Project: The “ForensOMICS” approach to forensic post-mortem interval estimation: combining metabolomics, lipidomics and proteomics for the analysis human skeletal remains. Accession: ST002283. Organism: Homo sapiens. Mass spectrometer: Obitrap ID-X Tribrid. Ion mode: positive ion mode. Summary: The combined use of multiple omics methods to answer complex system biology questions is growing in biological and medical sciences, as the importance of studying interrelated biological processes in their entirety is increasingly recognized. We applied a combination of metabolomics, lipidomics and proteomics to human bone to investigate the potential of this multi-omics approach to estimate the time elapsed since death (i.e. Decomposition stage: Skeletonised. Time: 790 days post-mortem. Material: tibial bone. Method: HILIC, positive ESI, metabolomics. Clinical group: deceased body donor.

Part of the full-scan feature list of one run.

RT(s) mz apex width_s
11 130.1587 9.2e5 6
17 130.1587 9.0e5 6
26 126.0547 9.6e5 17
31 130.1587 1.1e6 8
34 130.1587 1.0e6 2
50 130.1587 1.1e6 5
53 130.1588 9.7e5 3
55 130.1587 1.1e6 7
85 130.1587 1.1e6 21
86 126.0546 8.2e5 6
87 130.1586 1.1e6 3
94 126.0546 7.2e5 8
97 663.4527 2.5e7 6
97 680.4789 2.5e7 6
97 721.5056 1.4e7 5
97 708.5104 4.3e6 6
97 647.4580 2.8e6 5
97 536.1646 8.3e5 5
97 750.4058 6.6e5 6
97 934.6386 5.8e5 5
97 684.2018 5.7e5 5
97 686.4377 4.2e5 6
98 610.1831 9.6e5 5
98 586.4373 5.3e5 6
98 130.1586 5.5e5 4
99 685.4344 9.1e5 6
101 494.4409 1.5e6 3
101 674.4614 1.3e6 3
101 450.4150 9.1e5 3
101 742.6030 9.0e5 4
101 610.5238 8.6e5 4
101 698.5765 8.5e5 5
101 654.5505 8.5e5 5
101 566.4979 6.2e5 4
101 173.4582 6.0e5 3
101 786.6288 5.9e5 4
101 403.2325 5.1e5 3
101 756.6181 5.0e5 5
101 800.6443 4.8e5 4
101 433.3884 4.8e5 4
101 712.5923 4.0e5 5
101 814.6234 3.7e5 4
102 582.4929 1.7e6 4
102 538.4668 1.7e6 4
102 508.4563 1.6e6 6
102 626.5191 1.4e6 5
102 436.3993 1.1e6 5
102 375.3469 1.1e6 5
102 464.4304 9.4e5 5
102 670.5452 8.4e5 5
102 419.3730 7.3e5 5
102 361.3309 6.3e5 5
102 466.4096 6.2e5 5
102 420.4046 5.0e5 5
102 392.3736 4.9e5 5
102 422.3839 4.3e5 5
102 714.5715 4.2e5 5
102 403.3780 4.1e5 4
102 405.3573 3.8e5 5
102 548.4070 3.6e5 5
103 338.3412 2.0e6 4
103 592.4332 5.1e5 5
104 228.1953 6.1e5 5
104 226.1797 4.0e5 4
104 485.2892 7.2e6 4
104 502.3157 7.1e6 4
104 543.3419 5.5e6 4
104 552.4824 2.3e6 5
104 267.1714 2.2e6 5
104 651.4721 1.2e6 5
104 211.1089 6.5e5 4
104 557.4379 6.2e5 4
104 529.4065 5.5e5 4
104 509.4597 5.4e5 5
104 570.4200 5.3e5 5
104 645.4931 5.2e5 8
104 510.4355 5.2e5 5
104 530.3468 5.2e5 5
104 614.4459 4.6e5 5
104 578.4166 4.3e5 6
104 471.3667 4.0e5 5
104 556.4042 3.7e5 4
104 534.3912 3.7e5 5
104 554.4613 3.6e5 5
105 684.5606 5.4e6 6
105 640.5347 5.2e6 5
105 596.5084 3.9e6 5
105 568.4771 2.8e6 6
105 352.3206 2.6e6 5
105 524.4511 2.4e6 6
105 480.4253 1.9e6 5
105 394.3524 1.6e6 5
105 350.3261 1.4e6 4
105 333.2993 1.2e6 5
105 354.3363 1.2e6 4
105 410.3739 8.8e5 4
105 669.4827 7.1e5 4
105 452.3942 6.6e5 5
105 336.3102 6.2e5 5
105 408.3682 6.1e5 4
105 496.4202 6.0e5 6
105 686.5672 5.7e5 6
105 412.3895 5.2e5 4
105 443.3349 4.9e5 5
105 702.4988 4.4e5 6
105 347.3153 4.4e5 5
105 658.4726 4.3e5 7
105 636.4589 4.2e5 5
105 399.3079 4.0e5 3
105 337.3288 3.9e5 7
105 724.5116 3.7e5 5
105 319.2836 9.3e5 5
106 305.2680 5.1e5 5
107 612.5032 3.2e6 6
107 685.5640 2.2e6 6
107 377.3260 8.2e5 6
107 283.2625 7.0e5 5
107 777.5693 4.3e5 6
107 733.5452 4.0e5 10
107 328.3203 3.7e5 6
107 438.3785 2.1e6 5
107 336.3254 1.5e6 6
107 380.3370 8.0e5 6
107 363.3101 5.9e5 6
107 307.2471 4.5e5 5
107 151.0961 3.7e5 7
107 308.2788 3.6e5 4
108 728.5870 7.2e6 5
108 656.5297 4.5e6 4
108 482.4046 2.7e6 4
108 468.3888 1.8e6 5
108 424.3630 1.1e6 5
108 291.2523 8.5e5 4
108 540.4459 6.1e5 5
108 400.3531 4.1e5 4
108 904.6911 1.8e7 4
108 860.6649 1.7e7 4
108 816.6389 1.4e7 4
108 772.6130 1.0e7 4
108 788.6079 9.2e6 4
108 744.5819 7.9e6 3
108 700.5557 6.4e6 4
108 570.4564 3.3e6 3
108 526.4304 3.3e6 4
108 614.4824 2.7e6 4
108 512.4147 2.2e6 3
108 556.4406 1.9e6 4
108 342.2999 1.4e6 5
108 249.2054 8.6e5 4
108 584.4720 6.4e5 4
108 192.1378 5.9e5 4
108 628.4982 5.9e5 4
108 300.2890 5.5e5 5
108 672.5248 5.3e5 3
108 909.6466 3.7e5 2
108 865.6204 3.6e5 3
109 948.7174 1.5e7 4
109 832.6339 9.2e6 4
109 658.5086 2.0e6 4
109 600.4671 1.5e6 4
109 716.5506 5.2e5 4
109 995.7527 5.0e5 3
109 295.2260 3.9e5 9
109 666.4692 3.7e5 7
109 505.3891 2.2e7 5
109 483.3760 1.0e7 5
109 173.4605 1.2e6 4
109 518.8882 7.9e5 5
109 297.2417 4.4e5 5
109 293.1953 3.6e5 4
110 469.3602 4.9e6 5
110 496.8758 1.1e6 3
110 474.8628 8.6e5 4
110 460.8470 5.8e5 4
111 549.4147 3.9e7 5
111 527.4016 3.2e7 4
111 992.7435 1.4e7 4
111 491.3733 1.4e7 5
111 876.6595 1.1e7 4
111 920.6858 1.1e7 4
111 964.7121 8.4e6 4
111 395.3629 2.5e6 4
111 702.5347 1.5e6 4
111 644.4932 1.4e6 4
111 746.5609 1.2e6 3
111 688.5191 1.1e6 3
111 453.4160 6.6e5 4
111 732.5453 6.3e5 3
111 760.5765 3.9e5 3
111 344.2254 3.8e5 6
111 804.6021 3.6e5 3
111 571.4276 3.8e7 6
111 536.9036 8.4e5 5
111 504.8736 5.4e5 6
112 593.4408 3.9e7 6
112 615.4537 3.7e7 6
112 557.4119 1.8e7 6
112 535.3991 1.8e7 5
112 513.3860 1.6e7 5
112 616.9582 2.8e6 5
